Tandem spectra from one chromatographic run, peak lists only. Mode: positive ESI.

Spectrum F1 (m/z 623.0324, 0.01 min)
m/z 289.9426(6.8) 329.9543(3.8) 331.9512(9.2) 351.9605(7.5) 353.9561(4.9) 393.9689(16.5) 395.9691(4.1) 413.9784(10.5) 415.9719(9.8) 455.9852(15.6) 457.9804(3.8) 475.9940(16.5) 477.9912(27.2) 478.9901(3.8) 540.0056(90.2) 541.0090(10.0) 558.0182(29.3) 623.0320(100.0)

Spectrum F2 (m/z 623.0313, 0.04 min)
m/z 331.9541(9.3) 351.9604(8.5) 393.9709(18.1) 413.9761(13.6) 415.9720(14.0) 455.9882(18.4) 457.9837(6.1) 475.9926(21.6) 477.9889(37.1) 540.0051(99.7) 541.0085(10.8) 558.0162(29.7) 623.0327(100.0)

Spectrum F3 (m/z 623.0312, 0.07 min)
m/z 245.9361(3.8) 289.9430(6.5) 291.9387(3.6) 329.9576(3.9) 331.9538(7.3) 351.9604(6.8) 393.9688(18.0) 413.9788(9.1) 415.9721(8.5) 455.9884(18.0) 457.9840(6.5) 475.9941(18.1) 477.9878(31.2) 540.0051(87.6) 541.0082(10.1) 558.0182(27.6) 559.0204(4.6) 623.0321(100.0)

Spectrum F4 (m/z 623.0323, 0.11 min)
m/z 289.9449(5.9) 290.9247(4.0) 291.9387(3.7) 329.9585(4.1) 331.9551(9.5) 351.9613(6.0) 373.9659(4.3) 393.9698(23.1) 413.9763(9.3) 415.9723(11.9) 455.9881(19.7) 475.9932(22.3) 477.9891(34.6) 478.9849(4.0) 540.0056(84.9) 541.0065(11.4) 558.0160(22.9) 559.0200(4.3) 623.0325(100.0)

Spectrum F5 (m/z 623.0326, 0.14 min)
m/z 289.9417(4.5) 331.9553(7.3) 351.9591(5.3) 393.9707(18.9) 413.9767(9.1) 415.9746(11.0) 455.9869(15.4) 457.9836(6.3) 475.9927(20.6) 477.9894(32.6) 478.9898(4.1) 540.0054(86.8) 541.0057(9.5) 558.0173(28.4) 559.0181(4.0) 623.0313(100.0)

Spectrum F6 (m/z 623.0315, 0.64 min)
m/z 269.9353(3.9) 289.9473(5.4) 329.9540(4.5) 331.9537(11.2) 351.9608(7.3) 353.9552(5.0) 393.9711(21.8) 413.9760(10.2) 415.9707(11.4) 455.9889(18.8) 457.9866(5.0) 475.9921(19.3) 477.9876(33.6) 540.0061(92.4) 541.0070(6.6) 558.0148(25.4) 623.0320(100.0)

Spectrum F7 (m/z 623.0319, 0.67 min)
m/z 269.9369(4.3) 274.9289(4.3) 287.9481(4.0) 289.9433(6.0) 290.9272(4.9) 331.9543(9.1) 351.9600(8.7) 353.9579(4.0) 393.9703(18.1) 413.9773(8.3) 415.9696(11.5) 455.9852(17.4) 457.9861(5.1) 475.9940(21.1) 477.9882(30.6) 478.9792(4.2) 540.0069(85.5) 541.0083(11.3) 558.0144(33.9) 559.0158(5.1) 623.0320(100.0)

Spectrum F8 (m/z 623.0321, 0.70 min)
m/z 269.9369(5.1) 289.9432(5.2) 331.9527(9.3) 351.9608(9.1) 393.9705(16.5) 395.9694(4.2) 413.9763(12.0) 415.9735(14.0) 455.9875(14.5) 457.9828(6.7) 475.9951(16.2) 477.9904(29.1) 478.9861(4.4) 540.0054(87.5) 541.0090(11.1) 558.0175(35.7) 559.0164(4.5) 623.0327(100.0)

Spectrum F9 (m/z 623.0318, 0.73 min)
m/z 125.9895(4.6) 269.9357(3.8) 287.9464(3.8) 289.9432(7.3) 331.9515(7.8) 351.9609(5.9) 353.9526(4.6) 373.9603(3.8) 393.9693(17.6) 413.9740(8.8) 415.9724(11.2) 455.9865(14.4) 457.9809(6.1) 475.9941(19.3) 477.9902(26.9) 478.9883(4.6) 540.0065(74.1) 541.0072(9.3) 558.0164(25.9) 559.0211(3.4) 623.0323(100.0)

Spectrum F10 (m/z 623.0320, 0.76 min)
m/z 289.9422(6.6) 331.9531(10.3) 351.9604(6.2) 353.9563(4.4) 373.9654(3.9) 393.9708(14.0) 413.9787(10.8) 415.9726(11.8) 455.9872(14.6) 457.9850(4.3) 475.9918(20.9) 477.9890(33.4) 478.9871(3.9) 540.0065(85.8) 541.0077(9.9) 558.0153(26.2) 623.0317(100.0)

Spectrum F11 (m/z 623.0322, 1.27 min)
m/z 125.9917(3.3) 269.9335(3.6) 289.9403(4.4) 331.9539(9.7) 351.9580(5.4) 353.9567(4.1) 373.9646(3.6) 393.9695(11.2) 413.9766(8.3) 415.9734(9.9) 455.9868(14.1) 457.9804(4.8) 475.9941(15.7) 477.9884(32.3) 478.9854(3.4) 540.0059(72.3) 541.0060(8.6) 558.0165(27.4) 559.0238(3.3) 623.0319(100.0)

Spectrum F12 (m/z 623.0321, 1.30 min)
m/z 287.9460(3.6) 289.9430(4.7) 290.9309(3.8) 331.9524(9.4) 333.9471(4.4) 351.9593(8.6) 352.9460(3.8) 353.9621(3.5) 393.9720(14.2) 413.9773(13.2) 415.9717(12.0) 455.9873(14.2) 457.9824(5.0) 475.9954(18.3) 477.9875(31.3) 478.9909(3.8) 540.0050(76.6) 541.0097(11.6) 558.0161(24.7) 623.0319(100.0)

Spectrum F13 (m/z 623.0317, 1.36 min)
m/z 269.9366(4.6) 289.9422(4.1) 331.9500(7.8) 351.9601(10.2) 353.9534(3.9) 373.9651(5.0) 393.9686(15.3) 413.9783(10.7) 415.9741(11.5) 455.9885(13.9) 475.9919(16.1) 477.9884(33.2) 478.9915(3.8) 540.0063(76.6) 541.0078(9.0) 558.0167(31.5) 559.0193(4.0) 623.0329(100.0)

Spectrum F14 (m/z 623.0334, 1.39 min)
m/z 269.9367(3.7) 289.9427(6.2) 331.9524(6.4) 351.9611(7.2) 393.9692(14.2) 413.9776(8.4) 415.9749(12.8) 455.9879(15.6) 457.9794(3.7) 475.9925(16.7) 477.9896(28.1) 540.0059(71.5) 541.0129(7.7) 558.0165(24.6) 623.0326(100.0)

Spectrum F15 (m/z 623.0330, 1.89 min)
m/z 289.9414(5.3) 329.9565(4.4) 331.9551(11.5) 333.9481(3.8) 351.9602(5.6) 353.9546(3.8) 393.9698(17.8) 411.9827(4.4) 413.9774(12.5) 415.9723(10.7) 416.9561(4.2) 455.9850(17.5) 457.9816(3.8) 475.9922(21.4) 477.9900(33.0) 478.9900(4.5) 540.0051(84.8) 541.0089(10.5) 558.0162(28.5) 623.0324(100.0)

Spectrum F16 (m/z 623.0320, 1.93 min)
m/z 289.9426(4.4) 331.9537(7.9) 333.9492(3.9) 351.9594(7.1) 373.9659(4.2) 393.9692(16.6) 413.9751(9.6) 415.9708(12.1) 455.9888(13.6) 457.9826(4.4) 475.9925(18.5) 477.9894(34.5) 478.9891(4.7) 540.0054(86.2) 541.0087(9.1) 558.0150(28.9) 623.0328(100.0)

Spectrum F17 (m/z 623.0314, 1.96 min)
m/z 287.9496(4.1) 289.9439(5.3) 311.9492(5.2) 329.9526(4.1) 331.9517(8.2) 333.9478(4.2) 351.9616(4.5) 393.9684(20.9) 395.9666(4.4) 413.9762(12.6) 415.9719(9.7) 455.9888(16.0) 457.9845(5.2) 475.9927(20.9) 477.9879(37.8) 478.9892(4.7) 540.0051(94.7) 541.0106(10.1) 558.0164(33.2) 623.0328(100.0)

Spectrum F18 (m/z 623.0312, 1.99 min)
m/z 289.9445(4.4) 311.9470(4.0) 331.9540(8.7) 351.9585(5.8) 393.9702(16.1) 413.9752(12.6) 415.9708(10.5) 455.9869(15.8) 457.9782(4.5) 475.9930(20.3) 477.9879(34.9) 540.0056(85.2) 541.0093(11.9) 558.0162(29.7) 559.0184(3.6) 623.0308(100.0)

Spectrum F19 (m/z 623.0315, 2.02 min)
m/z 287.9478(3.9) 289.9429(4.7) 290.9276(4.4) 329.9593(5.1) 331.9538(11.2) 333.9513(4.6) 351.9611(5.5) 393.9706(14.1) 413.9771(10.8) 415.9724(11.4) 455.9886(13.7) 457.9841(5.8) 475.9945(14.9) 477.9888(27.4) 540.0059(83.9) 541.0057(11.4) 558.0178(31.0) 559.0176(4.2) 623.0325(100.0)

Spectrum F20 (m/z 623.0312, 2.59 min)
m/z 289.9429(6.9) 331.9522(8.8) 351.9573(8.4) 352.9473(4.1) 393.9698(16.9) 413.9727(10.0) 415.9711(11.7) 455.9875(17.1) 475.9922(15.7) 477.9873(24.1) 540.0058(89.5) 541.0098(9.4) 558.0168(31.8) 559.0205(4.9) 623.0322(100.0)

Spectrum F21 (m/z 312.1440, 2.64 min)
m/z 133.0636(9.0) 144.0552(2.9) 148.0743(2.4) 160.0747(13.1) 161.0585(6.6) 161.0810(2.8) 162.0658(2.7) 170.0589(4.9) 171.0461(4.3) 172.0530(3.2) 174.0906(4.2) 175.0643(3.7) 175.0983(3.4) 176.0688(2.7) 185.0820(7.6) 186.0871(2.4) 188.0708(32.2) 189.0735(5.2) 202.0858(22.1) 203.0934(100.0) 204.0962(11.6) 234.1134(7.4)

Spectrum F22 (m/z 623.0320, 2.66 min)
m/z 290.9265(3.6) 302.1006(3.8) 311.1424(4.0) 331.9521(9.5) 349.9641(3.6) 351.9594(6.8) 391.9735(5.1) 393.9695(14.3) 413.9753(10.6) 415.9720(12.9) 455.9891(15.0) 475.9945(15.5) 477.9889(27.7) 478.9819(3.7) 540.0065(73.8) 541.0089(9.3) 558.0146(27.1) 623.0314(100.0)

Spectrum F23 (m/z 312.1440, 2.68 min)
m/z 133.0646(8.1) 144.0557(3.0) 145.0643(2.3) 160.0752(13.6) 161.0598(4.3) 161.0795(3.1) 162.0656(3.2) 170.0581(4.8) 171.0482(4.2) 172.0535(4.7) 174.0912(5.1) 175.0635(4.2) 175.0961(4.1) 184.0755(2.4) 185.0831(6.3) 188.0698(40.5) 189.0736(6.0) 202.0853(22.9) 203.0931(100.0) 204.0968(11.8) 206.1176(2.5) 234.1122(4.7)

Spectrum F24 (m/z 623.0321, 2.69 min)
m/z 289.9431(4.3) 331.9528(6.9) 351.9605(5.3) 353.9579(4.6) 393.9700(15.9) 413.9771(10.5) 415.9728(9.5) 455.9861(15.9) 457.9801(3.9) 475.9947(15.8) 477.9892(26.9) 540.0069(80.9) 541.0098(10.7) 558.0168(24.6) 559.0206(4.6) 623.0325(100.0)

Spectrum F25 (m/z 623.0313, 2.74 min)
m/z 289.9426(4.5) 291.9408(5.7) 329.9591(4.3) 331.9532(7.9) 351.9566(5.8) 353.9530(4.3) 393.9706(14.8) 395.9699(3.6) 413.9764(13.4) 415.9711(11.9) 455.9865(19.3) 457.9819(4.1) 475.9922(18.7) 477.9880(28.6) 478.9840(5.2) 540.0053(88.1) 541.0074(7.7) 558.0154(34.2) 623.0312(100.0)

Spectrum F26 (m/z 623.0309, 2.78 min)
m/z 289.9404(4.7) 329.9566(4.1) 331.9513(6.7) 333.9481(4.1) 351.9583(5.2) 393.9718(16.1) 413.9768(11.8) 415.9740(11.1) 455.9869(15.2) 457.9832(4.4) 475.9935(14.1) 477.9911(24.5) 540.0051(74.1) 541.0107(9.2) 558.0145(23.8) 623.0316(100.0)

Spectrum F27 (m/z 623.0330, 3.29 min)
m/z 323.1458(4.3) 331.9535(6.9) 351.9553(6.2) 373.9613(4.1) 393.9704(18.0) 413.9763(8.6) 415.9717(9.1) 455.9866(13.3) 457.9865(5.3) 475.9919(16.7) 477.9897(29.2) 540.0065(84.8) 541.0095(11.2) 558.0156(26.1) 623.0319(100.0)

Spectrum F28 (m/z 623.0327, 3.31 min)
m/z 289.9429(4.4) 329.9568(5.1) 331.9507(11.2) 351.9574(7.6) 373.9633(4.3) 393.9705(15.2) 413.9772(8.3) 415.9730(12.7) 455.9865(19.5) 457.9793(4.3) 475.9922(18.6) 477.9897(35.6) 540.0060(82.3) 541.0069(8.7) 558.0170(30.5) 623.0336(100.0)

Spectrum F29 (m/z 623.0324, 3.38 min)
m/z 287.9460(5.0) 289.9444(5.8) 323.1470(4.1) 329.9541(4.5) 331.9542(7.2) 351.9597(7.4) 393.9696(15.2) 413.9784(8.2) 415.9731(9.0) 455.9857(15.9) 457.9848(4.2) 475.9940(14.7) 477.9899(24.7) 540.0051(89.4) 541.0101(10.0) 558.0174(29.0) 559.0163(4.7) 623.0321(100.0)

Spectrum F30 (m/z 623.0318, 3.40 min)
m/z 269.9346(4.9) 289.9425(4.3) 311.9481(3.7) 331.9547(8.2) 351.9641(3.9) 353.9557(4.7) 393.9708(19.7) 395.9678(3.7) 413.9751(11.6) 415.9717(10.1) 455.9869(17.0) 475.9918(17.6) 477.9898(28.7) 478.9912(4.6) 540.0051(79.9) 541.0089(9.9) 558.0174(28.0) 623.0316(100.0)

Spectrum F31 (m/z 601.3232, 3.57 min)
m/z 123.0432(2.4) 181.0796(3.5) 195.0990(1.6) 209.0750(2.0) 353.1507(1.9) 366.2093(2.1) 384.2176(4.0) 438.2678(1.9) 463.2545(3.3) 464.2439(2.6) 478.2715(2.1) 481.2723(6.6) 482.2553(7.9) 483.2570(3.5) 506.2744(2.4) 524.2722(3.8) 525.2830(1.9) 541.3040(11.2) 542.3030(4.2) 543.2982(2.1) 583.3159(3.6) 601.3243(100.0)

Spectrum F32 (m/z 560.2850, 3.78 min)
m/z 97.0634(5.4) 123.0408(7.0) 123.0785(6.2) 133.0999(7.9) 137.0563(4.9) 149.1298(9.7) 178.0488(39.2) 179.0539(5.3) 180.0621(4.5) 189.1622(8.2) 209.0757(5.9) 230.0807(30.2) 255.1177(5.2) 366.2062(19.3) 367.2078(4.1) 384.2178(100.0) 385.2206(27.2) 410.2342(4.5) 436.2106(6.0) 482.2183(4.3) 558.3019(4.2) 560.2858(35.5)

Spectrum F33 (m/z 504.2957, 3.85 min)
m/z 133.1005(8.8) 187.1472(3.2) 189.1632(5.8) 190.1698(3.2) 191.1784(17.1) 192.1811(2.8) 193.0484(18.4) 195.0644(50.3) 196.0682(6.3) 201.1628(3.1) 221.0801(3.8) 235.0950(2.1) 351.1946(2.7) 383.2216(12.8) 384.2234(3.8) 401.2324(100.0) 402.2359(29.5) 403.2387(3.6) 504.2935(10.7)

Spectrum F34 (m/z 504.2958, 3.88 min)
m/z 97.0644(3.9) 123.0407(4.0) 123.0808(8.2) 149.1342(4.5) 185.1068(51.5) 186.1091(8.9) 193.0506(4.8) 195.0647(9.2) 195.1013(4.6) 213.1020(100.0) 214.1037(15.1) 221.0798(5.6) 256.1089(38.0) 257.1119(8.7) 261.1074(3.8) 268.1096(7.0) 367.1933(4.1) 383.2258(5.3) 401.2305(21.3) 402.2344(3.7) 501.3028(3.9) 502.3000(4.3)

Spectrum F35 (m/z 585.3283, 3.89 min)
m/z 97.0642(5.5) 112.0864(7.3) 123.0410(12.4) 137.0563(7.1) 181.0828(10.5) 193.0798(5.4) 209.0778(8.8) 237.1062(5.4) 265.1104(5.3) 267.1212(10.2) 269.1378(8.1) 276.0881(6.3) 295.1493(9.6) 311.1481(6.5) 318.1089(6.9) 368.2209(10.2) 465.2803(17.5) 466.2693(15.8) 508.2844(13.2) 525.3056(26.6) 526.3011(10.2) 585.3282(100.0)

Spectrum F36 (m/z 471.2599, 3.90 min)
m/z 162.0546(2.9) 177.0657(7.4) 189.1635(3.7) 203.0439(2.1) 220.0713(17.5) 350.2112(3.9) 368.2231(4.3) 408.2144(100.0) 409.2178(32.2) 410.2222(5.6) 426.2265(2.4) 428.2555(7.2) 451.2198(12.7) 452.2233(6.4) 455.2521(3.2) 469.2295(4.4)

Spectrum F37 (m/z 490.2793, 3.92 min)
m/z 162.0546(7.6) 177.0653(10.7) 178.0485(30.6) 189.1626(11.3) 191.1773(6.0) 220.0701(18.7) 221.0553(20.4) 222.0582(3.8) 350.2115(9.9) 351.2000(4.1) 368.2231(20.5) 385.2490(4.8) 386.2324(31.6) 387.2382(7.1) 394.2017(16.6) 410.2435(13.3) 411.2281(18.1) 412.2110(5.3) 428.2531(31.2) 429.2387(100.0) 430.2417(23.0) 431.2484(5.5)

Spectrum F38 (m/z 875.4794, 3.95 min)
m/z 179.0687(3.6) 384.2181(5.0) 386.2327(11.9) 387.2237(4.5) 392.1848(3.2) 394.2034(5.5) 401.2321(3.1) 408.2124(4.2) 411.2250(5.8) 413.2824(6.2) 427.2136(3.7) 428.2519(10.3) 429.2395(100.0) 430.2422(19.2) 431.2438(4.1) 443.2275(3.2) 446.2911(13.6) 447.2888(2.9) 459.2203(5.0) 469.2349(5.2) 508.2320(3.6) 529.2593(8.7)

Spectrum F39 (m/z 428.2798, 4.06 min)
m/z 206.0807(100.0) 207.0840(11.6) 220.0966(18.2) 221.1006(2.6) 244.0960(2.9) 253.1946(2.5) 271.2065(3.3) 396.2531(4.9) 428.2804(58.1)

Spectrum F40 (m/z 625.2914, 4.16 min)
m/z 393.9696(4.0) 455.9861(2.3) 475.9955(4.4) 477.9891(5.7) 540.0057(12.4) 541.0086(4.0) 558.0159(5.3) 622.0295(100.0) 623.0334(30.7) 625.2918(47.1)

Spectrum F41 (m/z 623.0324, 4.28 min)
m/z 209.0760(4.2) 247.9330(4.7) 289.9413(4.9) 331.9516(7.2) 333.9534(3.9) 351.9592(8.8) 393.9688(12.4) 413.9784(15.7) 415.9741(11.9) 455.9884(15.8) 457.9876(3.9) 475.9932(15.9) 477.9897(30.3) 540.0065(92.3) 541.0107(10.8) 558.0185(24.2) 623.0327(100.0)

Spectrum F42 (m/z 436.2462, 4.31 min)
m/z 131.0488(0.6) 150.0535(0.7) 162.0540(3.2) 173.0712(0.8) 191.0830(0.8) 228.0626(15.4) 229.0672(2.6) 349.1183(3.0) 350.1204(0.5) 436.2462(100.0)

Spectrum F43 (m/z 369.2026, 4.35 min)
m/z 95.0839(3.4) 109.1010(3.9) 121.0991(5.7) 123.0788(7.0) 133.1021(4.9) 135.0806(5.0) 135.1152(4.5) 137.0591(11.8) 147.1149(4.2) 151.0394(7.7) 163.0384(49.1) 163.0757(3.1) 165.0549(12.3) 179.0332(100.0) 180.0359(11.1) 189.0548(3.5) 189.1626(20.2) 190.1683(4.3) 191.1789(9.0) 207.0624(9.1) 297.0767(3.0) 353.2113(5.5)

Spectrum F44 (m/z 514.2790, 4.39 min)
m/z 133.1005(2.9) 206.0807(100.0) 207.0839(13.7) 258.1123(2.8) 394.2378(13.4) 395.2402(3.6) 412.2484(11.1) 413.2523(3.6)

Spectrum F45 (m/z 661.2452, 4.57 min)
m/z 181.0826(3.8) 193.0847(6.2) 197.0758(4.5) 209.0771(4.0) 249.1834(11.0) 251.1257(7.2) 405.0327(4.0) 414.2628(100.0) 415.2657(27.4) 416.2702(7.5) 417.0370(4.1) 613.2248(13.2) 614.2242(4.1) 615.2214(4.7) 616.2233(3.9) 625.2236(44.7) 626.2264(18.7) 627.2231(34.0) 628.2239(11.2) 629.2253(4.6) 648.8758(8.8) 649.3762(9.5)

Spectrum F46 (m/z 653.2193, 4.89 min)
m/z 189.1632(15.2) 190.1707(13.8) 191.1787(20.8) 304.0970(9.0) 316.0280(8.4) 334.0374(14.4) 442.2376(41.7) 443.2405(12.9) 445.0369(25.0) 458.2326(18.6) 460.2484(100.0) 461.2519(32.1) 476.2433(48.4) 477.2468(13.2) 506.1998(34.4) 507.2043(10.3) 524.2099(18.0) 635.2089(87.6) 636.2136(37.5) 637.2088(37.2) 638.2094(10.2) 653.2195(24.3)

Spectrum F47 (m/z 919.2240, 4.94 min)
m/z 123.0789(6.1) 181.0857(5.7) 367.1963(6.4) 501.2489(10.9) 529.2100(11.4) 530.2260(5.9) 598.2538(8.5) 662.2916(8.6) 726.2498(65.7) 727.2526(15.1) 728.2452(34.0) 729.2546(7.1) 742.2446(52.6) 743.2460(23.3) 744.2428(22.1) 745.2450(10.3) 790.2180(15.7) 791.2156(7.6) 792.2112(11.6) 898.4381(6.6) 917.4895(6.3) 919.2220(100.0)

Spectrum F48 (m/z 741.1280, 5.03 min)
m/z 181.0820(11.9) 185.0546(64.6) 193.0817(14.0) 197.0913(100.0) 198.0955(11.1) 206.0809(9.2) 209.0751(10.2) 232.0978(30.0) 233.1061(19.7) 237.1102(8.8) 249.1143(8.9) 267.1195(10.8) 281.1337(11.7) 306.2822(13.3) 312.1341(35.5) 376.0826(13.0) 396.2526(15.3) 411.1821(27.5) 429.1923(26.8) 430.1994(15.6) 456.2733(90.0) 457.2789(25.8)

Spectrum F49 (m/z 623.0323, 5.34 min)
m/z 123.0407(6.2) 123.0789(3.9) 179.1039(4.2) 181.0832(3.7) 289.9440(8.5) 331.9504(9.7) 333.9461(4.1) 351.9600(7.4) 352.9455(4.0) 393.9692(9.8) 411.9792(4.1) 413.9775(9.8) 415.9742(11.4) 455.9868(13.5) 457.9864(3.9) 475.9910(16.6) 477.9910(37.7) 540.0067(80.7) 541.0132(16.2) 558.0156(23.5) 623.0323(100.0)

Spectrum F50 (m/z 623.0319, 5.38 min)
m/z 123.0408(5.5) 181.0805(7.0) 249.1129(3.9) 255.1188(4.2) 289.9397(5.0) 323.1466(3.9) 331.9535(6.0) 351.9610(5.6) 391.9713(3.9) 393.9709(18.5) 413.9757(4.9) 415.9727(13.6) 455.9867(14.9) 475.9953(22.3) 477.9908(32.2) 478.9905(5.1) 540.0054(84.8) 541.0058(10.4) 558.0151(25.8) 623.0312(100.0)

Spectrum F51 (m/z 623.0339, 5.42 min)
m/z 123.0407(4.7) 123.0793(6.2) 181.0840(4.3) 283.1160(3.8) 289.9411(5.5) 331.9518(7.1) 351.9571(4.9) 393.9681(17.5) 413.9714(10.9) 415.9729(9.9) 455.9881(12.7) 457.9820(4.4) 475.9918(17.3) 477.9905(25.6) 478.9828(5.4) 495.9980(4.1) 540.0070(85.3) 541.0113(10.4) 558.0168(22.1) 559.0173(4.0) 565.2205(4.8) 623.0323(100.0)

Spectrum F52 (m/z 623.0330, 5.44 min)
m/z 109.0651(4.1) 123.0404(6.9) 137.0587(5.3) 193.0826(6.1) 287.9490(4.3) 295.1513(5.0) 321.1320(4.4) 323.1469(4.6) 331.9551(7.4) 351.9544(7.8) 373.9649(4.4) 393.9667(14.6) 413.9746(11.0) 415.9743(9.8) 455.9891(15.4) 457.9807(4.6) 475.9949(15.7) 477.9890(28.8) 540.0057(83.3) 541.0104(10.1) 558.0164(23.3) 623.0311(100.0)

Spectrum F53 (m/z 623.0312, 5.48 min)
m/z 123.0804(4.8) 181.0834(5.2) 193.0842(5.1) 209.0782(4.9) 267.1198(4.5) 329.9548(4.4) 331.9533(9.3) 349.9609(6.2) 351.9589(6.0) 373.9666(4.3) 393.9702(17.7) 413.9820(8.3) 415.9732(11.0) 455.9898(7.4) 457.9821(6.5) 475.9950(17.9) 477.9883(32.3) 540.0058(80.8) 541.0148(9.0) 558.0197(34.5) 620.4401(4.2) 623.0328(100.0)

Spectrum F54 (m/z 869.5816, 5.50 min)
m/z 97.0646(1.3) 123.0407(4.2) 123.0805(2.4) 179.0315(1.6) 181.0826(2.8) 188.1528(1.4) 195.0987(2.5) 197.0784(3.0) 209.0778(1.5) 237.1097(3.5) 253.1059(1.9) 255.1208(2.0) 295.1531(1.6) 367.1843(1.6) 369.2078(1.8) 476.3004(1.7) 489.3152(1.4) 511.2133(1.7) 839.4414(13.9) 840.4385(6.2) 867.4448(1.6) 869.5806(100.0)

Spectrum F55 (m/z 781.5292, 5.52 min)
m/z 97.0635(0.9) 123.0402(2.0) 123.0785(1.1) 137.0590(1.3) 137.0947(0.8) 179.0671(0.9) 181.0839(1.5) 184.0737(10.2) 185.0743(0.8) 195.0995(1.2) 197.0797(1.3) 223.0964(0.9) 277.1778(0.9) 295.1588(0.7) 309.1710(0.9) 371.2195(1.2) 385.1853(0.9) 412.2462(1.2) 574.2904(0.7) 739.4193(1.0) 779.4207(2.0) 781.5305(100.0)

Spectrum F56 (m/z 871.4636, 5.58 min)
m/z 123.0802(3.6) 195.1012(2.6) 237.1099(2.3) 253.1023(2.4) 311.1459(2.0) 369.2143(2.2) 401.2262(4.1) 506.3089(2.5) 839.4359(100.0) 840.4412(54.2) 841.4388(20.7) 842.4433(3.0)

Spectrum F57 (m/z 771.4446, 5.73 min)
m/z 97.0644(16.6) 113.0567(16.2) 123.0785(25.8) 137.0584(17.8) 183.0631(16.6) 189.1592(14.9) 197.0774(17.6) 209.0802(26.5) 237.1097(15.2) 255.1198(16.1) 269.1317(16.6) 311.1478(16.6) 325.1597(15.2) 329.1577(24.8) 355.2826(17.8) 369.2042(39.7) 383.1924(16.7) 385.2021(20.4) 441.2120(15.4) 739.4213(100.0) 740.4278(70.9) 769.4689(64.4)

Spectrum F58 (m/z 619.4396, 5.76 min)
m/z 97.0646(5.0) 137.0573(4.9) 181.0855(5.7) 193.0844(4.9) 251.1229(5.7) 289.9409(5.6) 329.1565(5.4) 331.9546(9.7) 333.9525(6.6) 388.2426(5.4) 393.9721(18.8) 413.9782(13.7) 415.9771(12.0) 455.9860(15.0) 457.9839(5.9) 475.9926(13.4) 477.9873(33.3) 540.0062(100.0) 541.0125(12.1) 558.0168(28.9) 617.3688(6.5) 619.4398(98.9)

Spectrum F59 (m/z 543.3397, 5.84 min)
m/z 97.0663(4.8) 109.0625(3.0) 123.0405(5.0) 123.0793(7.4) 137.0947(5.2) 151.0708(4.3) 179.0673(5.6) 181.0820(6.7) 183.0601(3.3) 195.0995(4.3) 197.0791(3.6) 223.0926(5.0) 253.1399(5.5) 255.1176(2.9) 267.1211(5.0) 295.1400(3.1) 313.1637(4.3) 353.1902(3.2) 407.2405(75.7) 408.2431(16.1) 487.2784(5.7) 543.3424(100.0)

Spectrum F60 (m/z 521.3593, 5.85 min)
m/z 123.0419(19.1) 123.0798(18.3) 139.0735(14.1) 189.1485(13.0) 216.1395(40.6) 217.1311(16.5) 234.1484(19.3) 244.1334(22.8) 245.1645(51.1) 261.1587(36.1) 262.1447(30.2) 271.1428(24.4) 279.1177(13.1) 289.1552(23.7) 290.1375(92.2) 291.1454(24.6) 317.1480(100.0) 318.1561(22.9) 335.1556(21.4) 518.3740(15.0) 519.2919(12.0) 519.3359(17.6)

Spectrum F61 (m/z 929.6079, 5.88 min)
m/z 474.2829(32.1) 475.2868(11.2) 476.2982(100.0) 477.3018(27.6) 478.3046(5.1)

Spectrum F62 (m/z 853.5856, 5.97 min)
m/z 99.0421(6.6) 123.0398(7.5) 137.0571(9.2) 179.1043(8.0) 181.0797(5.9) 195.0991(6.5) 197.0781(8.6) 235.1308(5.5) 255.1198(15.8) 367.1885(11.4) 369.2030(12.2) 385.1884(19.5) 386.1908(8.2) 387.1964(25.2) 443.2273(6.6) 488.2975(47.7) 489.3011(16.1) 490.3121(11.9) 569.3158(7.4) 600.3904(8.0) 821.4208(9.6) 853.5870(100.0)

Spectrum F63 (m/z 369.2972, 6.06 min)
m/z 60.0819(5.4) 95.0859(6.3) 121.0660(5.5) 123.0424(6.4) 123.0782(7.7) 123.1170(6.9) 181.0816(4.9) 209.0778(10.4) 223.0902(5.8) 237.1066(8.6) 367.2058(5.8) 369.2982(100.0)

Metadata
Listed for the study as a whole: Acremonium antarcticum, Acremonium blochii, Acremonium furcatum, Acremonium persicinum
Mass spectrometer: impact HD
Preparation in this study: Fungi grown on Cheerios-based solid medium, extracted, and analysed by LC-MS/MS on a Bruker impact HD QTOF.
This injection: medium: Cheerios-based medium; material: fungal culture extract
Data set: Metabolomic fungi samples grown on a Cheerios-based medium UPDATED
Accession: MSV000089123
